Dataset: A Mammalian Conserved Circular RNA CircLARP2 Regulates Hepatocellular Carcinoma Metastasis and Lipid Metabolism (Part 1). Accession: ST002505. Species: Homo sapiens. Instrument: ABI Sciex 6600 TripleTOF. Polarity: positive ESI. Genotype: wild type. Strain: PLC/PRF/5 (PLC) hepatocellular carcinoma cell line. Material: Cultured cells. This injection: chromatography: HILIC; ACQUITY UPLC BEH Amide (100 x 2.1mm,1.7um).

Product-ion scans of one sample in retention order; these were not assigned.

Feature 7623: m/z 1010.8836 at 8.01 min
- dominant, >70%: 1008.522

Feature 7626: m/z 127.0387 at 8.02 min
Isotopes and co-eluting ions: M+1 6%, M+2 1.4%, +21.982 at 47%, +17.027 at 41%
- dominant, >70%: 81.036

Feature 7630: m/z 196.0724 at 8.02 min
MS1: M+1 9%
- dominant, >70%: 98.098
- minor, 10-30%: 44.048, 70.063
- trace, <10%: 41.037, 41.045, 42.036, 55.053, 56.052, 59.048, 69.067, 72.077, 96.085, 98.986, 137.105

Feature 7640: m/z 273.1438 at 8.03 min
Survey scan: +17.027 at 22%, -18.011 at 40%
- dominant, >70%: 84.082
- major, 30-70%: 82.068, 85.030, 96.045, 97.025, 98.093, 98.981, 101.102, 116.040, 128.073, 129.053, 130.088, 158.089

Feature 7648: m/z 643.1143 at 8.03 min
- dominant, >70%: 179.049, 336.037
- major, 30-70%: 308.099, 411.025, 514.040, 514.063, 514.082, 568.104
- minor, 10-30%: 70.063, 97.028, 112.042, 112.051, 130.055, 136.052

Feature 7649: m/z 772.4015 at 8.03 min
- dominant, >70%: 70.062, 169.105, 426.982
- major, 30-70%: 169.085, 676.327, 685.310, 738.760, 738.966, 738.997, 739.841, 754.410

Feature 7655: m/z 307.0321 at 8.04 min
- dominant, >70%: 140.015, 186.028, 243.044
- major, 30-70%: 97.023, 112.023, 116.017, 158.029, 215.048
- minor, 10-30%: 128.028, 163.058, 177.000, 185.094, 197.048, 214.011

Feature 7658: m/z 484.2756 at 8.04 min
- dominant, >70%: 355.078
- major, 30-70%: 131.043, 177.031, 231.041, 235.018
- minor, 10-30%: 130.047, 199.067, 209.004, 211.020, 351.238, 409.073
- trace, <10%: 145.058, 162.023, 298.064

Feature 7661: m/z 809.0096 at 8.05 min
- dominant, >70%: 405.007
- major, 30-70%: 97.024, 484.974
- minor, 10-30%: 274.965, 292.986, 307.032, 404.973, 484.989, 809.017
- trace, <10%: 227.062, 274.979, 307.044, 325.046, 372.948

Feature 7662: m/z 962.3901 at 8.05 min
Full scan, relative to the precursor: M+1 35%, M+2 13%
- dominant, >70%: 374.168, 528.167
- major, 30-70%: 204.076, 435.181, 435.204, 435.231, 627.307, 627.342, 800.331, 800.363
- minor, 10-30%: 204.092, 357.170, 366.138, 399.183

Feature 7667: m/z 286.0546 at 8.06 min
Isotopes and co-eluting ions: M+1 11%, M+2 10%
- dominant, >70%: 84.043, 194.029, 194.039
- major, 30-70%: 70.063, 86.093, 209.004, 209.083

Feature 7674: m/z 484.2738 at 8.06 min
- dominant, >70%: 484.275
- minor, 10-30%: 177.030, 231.039, 355.070
- trace, <10%: 84.082, 130.051, 131.049, 199.077, 209.002, 211.026, 235.018, 298.047, 351.241, 409.090
